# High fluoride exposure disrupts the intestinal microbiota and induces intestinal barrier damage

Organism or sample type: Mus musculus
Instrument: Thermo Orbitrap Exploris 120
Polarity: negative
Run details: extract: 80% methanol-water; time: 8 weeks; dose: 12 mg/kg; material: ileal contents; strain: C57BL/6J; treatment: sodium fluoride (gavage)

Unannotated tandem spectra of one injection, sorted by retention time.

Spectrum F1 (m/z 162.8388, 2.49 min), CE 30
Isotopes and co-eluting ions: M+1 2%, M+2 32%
59.0139 (1)
73.0295 (1)
91.0551 (2)
119.0499 (1)
162.8387 (100)

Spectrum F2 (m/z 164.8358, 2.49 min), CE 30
47.0657 (2)
99.8781 (2)
104.8941 (2)
147.0452 (13)
164.8358 (100)

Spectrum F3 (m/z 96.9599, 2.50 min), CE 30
78.9589 (5)
96.9599 (100)

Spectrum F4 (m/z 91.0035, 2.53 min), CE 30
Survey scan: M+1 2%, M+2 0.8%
44.9981 (100)

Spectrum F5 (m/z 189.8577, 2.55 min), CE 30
61.9882 (10)
102.9486 (13)
143.8648 (100)
146.9385 (5)
161.8755 (26)
189.8577 (16)

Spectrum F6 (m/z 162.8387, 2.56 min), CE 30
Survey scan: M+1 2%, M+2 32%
44.9981 (1)
59.0138 (1)
73.0292 (1)
91.0554 (1)
119.0500 (1)
162.8387 (100)

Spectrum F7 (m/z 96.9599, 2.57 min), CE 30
78.9589 (5)
96.9599 (100)

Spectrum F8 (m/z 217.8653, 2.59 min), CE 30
88.0403 (27)
127.8702 (100)
137.8988 (5)
145.8759 (4)
146.0610 (11)
146.0825 (10)
172.8668 (4)
212.1172 (4)

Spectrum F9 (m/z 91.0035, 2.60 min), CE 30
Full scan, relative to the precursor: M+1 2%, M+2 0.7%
44.9981 (100)

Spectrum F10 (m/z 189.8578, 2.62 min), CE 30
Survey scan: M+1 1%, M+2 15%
61.9883 (10)
102.9486 (11)
143.8648 (100)
146.9384 (4)
161.8755 (26)
189.8577 (16)

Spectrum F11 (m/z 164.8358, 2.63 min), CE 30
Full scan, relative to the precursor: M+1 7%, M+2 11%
45.9995 (2)
72.0085 (2)
121.0652 (3)
147.0449 (10)
164.8359 (100)

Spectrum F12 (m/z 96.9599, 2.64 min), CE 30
55.9399 (1)
78.9589 (5)
96.9599 (100)

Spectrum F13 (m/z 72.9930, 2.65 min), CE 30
44.9981 (18)
72.9930 (100)

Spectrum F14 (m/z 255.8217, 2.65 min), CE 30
71.4619 (4)
79.2374 (4)
158.8339 (4)
219.8448 (100)

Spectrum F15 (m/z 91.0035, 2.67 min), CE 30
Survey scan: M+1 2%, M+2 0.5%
44.9981 (100)

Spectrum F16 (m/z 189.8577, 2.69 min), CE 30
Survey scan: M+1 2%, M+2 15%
61.9883 (10)
102.9486 (10)
143.8648 (100)
146.9384 (4)
161.8755 (25)
189.8576 (16)

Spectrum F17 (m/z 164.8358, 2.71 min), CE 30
119.0501 (3)
147.0443 (9)
164.8358 (100)

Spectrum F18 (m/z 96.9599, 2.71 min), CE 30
78.9589 (6)
96.9599 (100)

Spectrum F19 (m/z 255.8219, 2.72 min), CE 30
67.6069 (3)
79.9569 (3)
101.1617 (3)
104.8218 (3)
178.5941 (3)
219.8450 (100)
219.8708 (6)

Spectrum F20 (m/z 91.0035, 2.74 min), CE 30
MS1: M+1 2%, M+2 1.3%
44.9981 (100)

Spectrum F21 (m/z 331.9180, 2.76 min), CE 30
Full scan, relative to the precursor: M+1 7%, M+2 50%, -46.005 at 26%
54.3113 (5)
146.2784 (5)
161.5607 (5)
168.2538 (6)
184.5628 (5)
251.9513 (34)
295.9414 (100)

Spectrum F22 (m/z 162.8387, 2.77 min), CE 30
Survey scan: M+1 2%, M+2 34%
44.9981 (1)
79.9572 (1)
80.9653 (1)
91.0552 (1)
119.0501 (1)
160.0401 (4)
162.8387 (100)

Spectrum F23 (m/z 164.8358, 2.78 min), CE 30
136.9324 (1)
147.0449 (9)
164.8358 (100)

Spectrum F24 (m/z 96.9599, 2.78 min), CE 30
78.9589 (6)
96.9599 (100)

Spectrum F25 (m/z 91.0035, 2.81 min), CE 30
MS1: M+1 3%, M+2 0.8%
44.9981 (100)

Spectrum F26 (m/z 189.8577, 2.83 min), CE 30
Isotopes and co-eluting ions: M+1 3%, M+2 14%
61.9882 (10)
102.9485 (10)
127.0763 (5)
143.8648 (100)
146.9383 (4)
161.8755 (23)
189.8577 (16)

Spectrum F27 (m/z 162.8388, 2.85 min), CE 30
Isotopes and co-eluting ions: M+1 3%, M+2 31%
44.9982 (1)
59.0138 (1)
79.9573 (1)
91.0554 (2)
119.0503 (1)
160.0392 (1)
162.8388 (100)

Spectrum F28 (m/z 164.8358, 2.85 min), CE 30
119.0503 (3)
147.0449 (10)
164.8358 (100)

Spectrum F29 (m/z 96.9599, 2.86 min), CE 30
78.9589 (6)
96.9599 (100)

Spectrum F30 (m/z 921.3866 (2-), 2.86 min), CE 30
165.3812 (12)
189.0773 (43)
398.2014 (58)
416.2137 (100)
520.2007 (28)
573.2467 (28)
738.1594 (12)
738.3055 (55)
738.8197 (23)
847.3417 (48)
847.8555 (16)
921.3918 (76)
1060.4036 (54)
1061.4031 (16)
1441.5825 (14)
1477.6404 (13)
1512.1920 (13)

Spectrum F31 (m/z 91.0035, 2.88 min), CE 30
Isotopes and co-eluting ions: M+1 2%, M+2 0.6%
44.9981 (100)

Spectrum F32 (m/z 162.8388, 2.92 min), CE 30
59.0137 (1)
73.0294 (1)
79.9572 (2)
91.0552 (1)
119.0497 (1)
162.8386 (100)

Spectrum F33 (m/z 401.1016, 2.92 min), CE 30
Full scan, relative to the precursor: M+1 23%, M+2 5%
80.9653 (9)
122.0602 (12)
136.0773 (19)
140.0720 (31)
275.1394 (100)
319.1282 (48)
401.1012 (44)

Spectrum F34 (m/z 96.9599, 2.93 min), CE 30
78.9589 (6)
96.9599 (100)

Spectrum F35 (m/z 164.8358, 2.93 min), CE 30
80.9651 (1)
121.0287 (2)
121.0660 (3)
147.0447 (9)
164.8358 (100)

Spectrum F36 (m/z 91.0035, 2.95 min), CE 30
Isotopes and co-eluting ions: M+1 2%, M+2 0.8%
44.9981 (100)

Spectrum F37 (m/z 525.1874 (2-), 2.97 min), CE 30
125.0243 (41)
127.0400 (66)
145.0505 (53)
166.0876 (29)
233.0671 (20)
408.1501 (31)
413.6516 (87)
414.1535 (39)
444.6544 (39)
445.1560 (19)
468.1710 (100)
601.2014 (46)
640.2448 (18)
702.2465 (78)
703.2454 (20)
788.2802 (51)
830.2916 (26)
890.3145 (28)

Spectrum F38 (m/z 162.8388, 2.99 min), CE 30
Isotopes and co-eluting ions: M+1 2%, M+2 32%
59.0136 (1)
79.9572 (1)
91.0552 (1)
119.0502 (1)
162.8387 (100)

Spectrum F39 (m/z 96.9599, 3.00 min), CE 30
78.9589 (7)
96.9599 (100)

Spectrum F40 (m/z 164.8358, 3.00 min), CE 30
79.9570 (2)
121.0290 (2)
147.0449 (7)
164.8358 (100)

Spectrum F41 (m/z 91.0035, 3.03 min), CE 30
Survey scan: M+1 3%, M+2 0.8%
44.9981 (100)

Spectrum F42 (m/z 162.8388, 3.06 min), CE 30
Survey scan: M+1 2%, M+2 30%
59.0138 (1)
79.9574 (1)
91.0552 (1)
119.0502 (1)
162.8387 (100)

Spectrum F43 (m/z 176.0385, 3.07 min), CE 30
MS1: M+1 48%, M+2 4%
46.9961 (100)
79.9573 (12)
84.0455 (27)
98.0246 (59)
128.0350 (82)
176.0375 (90)

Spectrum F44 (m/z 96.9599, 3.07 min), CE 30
62.9909 (1)
78.9589 (9)
80.0548 (1)
96.9599 (100)

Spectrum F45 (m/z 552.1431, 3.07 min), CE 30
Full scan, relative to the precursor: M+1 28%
153.0675 (3)
279.1092 (17)
356.0385 (3)
404.7871 (3)
428.0850 (5)
428.1599 (100)
434.1526 (3)
472.1855 (41)
526.6890 (3)
552.1468 (6)

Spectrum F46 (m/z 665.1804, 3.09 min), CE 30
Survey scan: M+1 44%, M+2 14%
203.0822 (4)
259.0169 (3)
284.0121 (2)
330.0173 (15)
332.0331 (3)
348.0277 (3)
461.0897 (100)
462.0929 (6)

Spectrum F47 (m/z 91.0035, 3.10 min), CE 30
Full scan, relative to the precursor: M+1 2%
44.9981 (100)

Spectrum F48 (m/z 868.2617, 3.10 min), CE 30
258.0089 (8)
276.0192 (17)
287.0370 (10)
330.0177 (11)
331.0248 (17)
345.0407 (4)
375.0661 (40)
376.0691 (2)
401.0817 (5)
416.0925 (8)
461.0905 (48)
462.0981 (100)
463.1019 (6)

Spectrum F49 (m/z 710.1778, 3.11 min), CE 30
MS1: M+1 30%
82.9144 (5)
258.0087 (39)
276.0197 (20)
286.0128 (8)
287.0353 (14)
304.0146 (100)
330.0168 (19)
331.0258 (19)
345.0361 (5)
375.0666 (34)
416.0939 (12)
461.0907 (35)
462.0984 (76)
588.4331 (5)
676.5231 (6)

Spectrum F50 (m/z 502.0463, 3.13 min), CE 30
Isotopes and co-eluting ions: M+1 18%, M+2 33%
80.9650 (5)
134.8904 (4)
171.9344 (6)
198.9447 (10)
202.8557 (4)
203.0811 (4)
249.9366 (7)
251.9515 (42)
259.0174 (53)
282.2548 (4)
284.0109 (18)
292.9785 (7)
303.0062 (13)
330.0172 (100)
348.0271 (20)
365.9977 (5)
456.0410 (34)

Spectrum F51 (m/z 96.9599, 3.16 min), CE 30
43.2159 (1)
51.2802 (1)
78.9590 (9)
96.9600 (100)

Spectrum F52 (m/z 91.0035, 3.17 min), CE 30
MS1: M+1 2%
44.9981 (100)

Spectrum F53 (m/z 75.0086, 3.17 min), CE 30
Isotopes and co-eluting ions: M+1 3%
72.9930 (2)
75.0086 (100)

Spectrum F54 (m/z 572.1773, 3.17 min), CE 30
268.0505 (4)
269.0542 (3)
313.0485 (100)
314.0515 (7)

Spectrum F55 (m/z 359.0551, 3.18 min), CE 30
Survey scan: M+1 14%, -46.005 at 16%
80.9649 (4)
145.0986 (3)
183.0563 (4)
183.9695 (4)
199.9641 (2)
234.0659 (2)
250.0619 (4)
269.0539 (4)
277.0726 (47)
299.1954 (3)
313.0487 (100)

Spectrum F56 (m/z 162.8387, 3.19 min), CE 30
42.0064 (1)
59.0136 (1)
73.0295 (1)
74.0327 (1)
79.9571 (2)
85.0299 (1)
91.0552 (2)
104.1415 (1)
119.0493 (1)
162.8388 (100)

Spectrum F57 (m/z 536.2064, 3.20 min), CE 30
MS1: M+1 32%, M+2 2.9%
76.9703 (3)
120.9599 (57)
414.0970 (2)
414.1693 (100)
415.1721 (4)
536.2057 (33)

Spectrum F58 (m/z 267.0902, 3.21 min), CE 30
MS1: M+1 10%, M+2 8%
79.9568 (2)
80.9654 (4)
129.9550 (1)
134.0386 (1)
221.8411 (1)
249.2043 (2)
267.0901 (100)

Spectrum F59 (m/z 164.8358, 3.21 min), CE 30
93.0350 (2)
96.9598 (2)
119.0501 (2)
121.0292 (32)
147.0446 (9)
164.8357 (100)

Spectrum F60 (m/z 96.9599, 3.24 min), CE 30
41.4329 (1)
72.2753 (1)
78.9588 (7)
96.9600 (100)

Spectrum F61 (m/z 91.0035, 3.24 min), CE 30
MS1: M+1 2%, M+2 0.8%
44.9981 (100)

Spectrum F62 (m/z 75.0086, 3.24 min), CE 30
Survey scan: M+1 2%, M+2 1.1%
72.9930 (1)
75.0086 (100)

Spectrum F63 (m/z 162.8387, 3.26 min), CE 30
59.0138 (1)
79.9572 (1)
91.0551 (1)
119.0502 (1)
162.8386 (100)

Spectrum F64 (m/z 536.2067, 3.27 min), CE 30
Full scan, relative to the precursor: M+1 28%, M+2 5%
103.0638 (3)
120.9599 (51)
154.0628 (3)
414.0982 (4)
414.1692 (100)
414.2416 (3)
536.2070 (29)

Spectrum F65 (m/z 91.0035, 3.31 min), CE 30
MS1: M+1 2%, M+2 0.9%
44.9981 (100)

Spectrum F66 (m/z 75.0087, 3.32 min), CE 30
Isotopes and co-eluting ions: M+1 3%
72.9930 (1)
75.0086 (100)

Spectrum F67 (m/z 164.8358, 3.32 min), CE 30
77.0396 (2)
121.0293 (100)
147.0452 (6)
164.8358 (75)

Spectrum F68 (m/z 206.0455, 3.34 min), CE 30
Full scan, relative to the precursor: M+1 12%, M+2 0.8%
161.0443 (4)
162.0557 (19)
163.0588 (100)
189.0383 (9)

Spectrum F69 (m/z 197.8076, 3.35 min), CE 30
72.0090 (5)
79.9575 (16)
80.9648 (7)
96.9602 (7)
160.8422 (24)
162.8389 (62)
197.8076 (100)

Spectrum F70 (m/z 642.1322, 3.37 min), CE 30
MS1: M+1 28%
162.0556 (5)
206.0455 (100)
207.0493 (2)
228.0281 (11)
435.0711 (13)

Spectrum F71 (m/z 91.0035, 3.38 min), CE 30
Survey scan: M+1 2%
44.9981 (100)

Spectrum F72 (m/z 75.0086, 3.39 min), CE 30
72.9929 (2)
75.0086 (100)

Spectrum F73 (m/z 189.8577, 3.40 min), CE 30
46.9960 (10)
61.9880 (10)
79.9574 (8)
80.9653 (3)
98.0607 (3)
102.9488 (8)
142.0508 (5)
143.8649 (100)
146.9382 (4)
148.0437 (8)
161.8755 (7)
161.8928 (2)
189.8575 (15)

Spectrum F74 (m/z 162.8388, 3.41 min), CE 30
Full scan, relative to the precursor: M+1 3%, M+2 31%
59.0137 (1)
79.9572 (1)
91.0553 (1)
119.0500 (1)
162.8386 (100)
